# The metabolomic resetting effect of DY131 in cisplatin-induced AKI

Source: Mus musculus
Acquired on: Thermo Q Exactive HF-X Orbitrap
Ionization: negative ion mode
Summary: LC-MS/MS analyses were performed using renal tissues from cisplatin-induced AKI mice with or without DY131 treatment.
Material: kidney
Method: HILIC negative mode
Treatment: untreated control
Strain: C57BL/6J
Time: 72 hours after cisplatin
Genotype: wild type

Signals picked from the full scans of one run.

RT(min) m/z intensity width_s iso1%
3.28 87.007 1.2e6 21 -
3.28 113.023 6.5e5 18 -
3.28 181.035 5.8e5 5 -
3.28 371.206 4.3e5 5 -
3.28 129.996 3.9e5 13 -
3.30 217.002 1.6e6 21 -
3.30 155.000 9.8e5 21 -
3.30 141.016 9.1e5 42 -
3.30 737.536 4.0e5 9 47
3.30 177.039 2.8e5 20 -
3.31 98.023 5.0e7 15 4
3.31 245.012 9.8e6 5 9
3.31 592.363 6.9e5 5 83
3.31 202.107 5.6e5 5 -
3.31 276.071 4.8e5 9 -
3.31 800.590 4.0e5 6 54
3.31 256.013 3.1e5 8 -
3.31 180.027 2.7e5 10 -
3.33 761.581 1.9e6 6 45
3.33 137.985 1.1e6 5 -
3.33 759.566 9.6e5 6 46
3.33 201.024 4.7e5 22 -
3.33 94.980 4.2e5 15 -
3.33 219.038 2.8e5 7 -
3.34 111.019 2.4e6 20 -
3.34 131.034 2.8e5 17 -
3.36 206.081 1.2e6 5 -
3.39 172.097 3.3e6 5 9
3.39 222.026 4.3e5 4 -
3.39 869.675 4.0e5 5 61
3.39 174.022 3.8e5 4 -
3.39 871.692 3.5e5 5 45
3.40 196.047 3.1e5 4 -
3.42 157.035 2.8e7 5 4
3.42 114.030 3.0e6 4 -
3.42 97.003 1.9e6 5 -
3.42 162.041 1.6e6 6 6
3.42 95.951 5.1e5 18 -
3.42 256.068 3.9e5 4 -
3.42 140.009 3.1e5 5 -
3.43 103.039 4.1e6 9 4
3.43 362.110 6.9e5 4 -
3.43 242.996 5.8e5 4 -
3.43 220.064 4.2e5 4 -
3.45 204.066 1.6e7 5 12
3.45 160.075 2.0e6 4 -
3.46 192.065 2.8e7 4 11
3.46 188.034 1.8e6 5 11
3.46 144.044 1.3e6 5 -
3.46 74.023 4.2e5 4 -
3.46 109.051 2.6e5 27 -
3.46 291.098 2.6e5 3 -
3.48 894.629 4.0e5 4 58
3.48 737.536 3.6e5 5 46
3.49 761.581 7.8e6 5 43
3.49 759.566 4.2e6 4 42
3.49 170.081 1.5e6 4 -
3.49 687.543 6.8e5 5 39
3.49 685.530 3.6e5 4 41
3.49 224.165 3.1e5 24 -
3.49 800.591 3.0e5 6 66
3.52 139.983 8.5e6 5 -
3.52 141.979 8.0e5 5 -
3.52 181.050 6.5e5 5 -
3.52 129.018 6.2e5 5 -
3.54 626.345 1.1e6 4 32
3.55 602.346 9.6e5 4 32
3.57 178.050 3.8e7 4 10
3.57 223.081 1.7e6 5 -
3.57 184.097 4.9e5 4 -
3.57 163.060 4.1e5 5 -
3.58 909.550 4.4e6 4 55
3.58 183.081 9.1e5 5 -
3.58 580.361 8.0e5 5 -
3.60 885.550 9.7e6 4 48
3.60 172.097 1.1e6 4 -
3.60 273.007 8.5e5 5 10
3.60 216.123 6.3e5 3 -
3.60 254.139 4.9e5 4 -
3.60 843.540 3.1e5 4 -
3.61 881.518 2.9e6 4 47
3.61 578.347 1.1e6 5 29
3.61 117.055 8.4e5 5 -
3.61 115.039 4.6e5 5 -
3.63 101.023 3.2e6 34 -
3.63 857.520 2.1e6 4 48
3.63 524.278 1.1e6 5 35
3.64 500.277 1.8e6 5 30
3.64 186.076 3.3e5 4 -
3.66 158.081 1.5e7 5 8
3.66 810.530 6.1e6 5 43
3.66 834.528 2.0e6 5 48
3.66 806.495 1.2e6 5 44
3.66 231.077 8.7e5 4 -
3.66 808.510 5.3e5 6 53
3.66 436.283 4.5e5 5 -
3.66 245.012 3.2e5 5 -
3.67 582.377 6.7e6 4 30
3.67 190.053 2.6e6 4 7
3.67 508.340 1.5e6 4 24
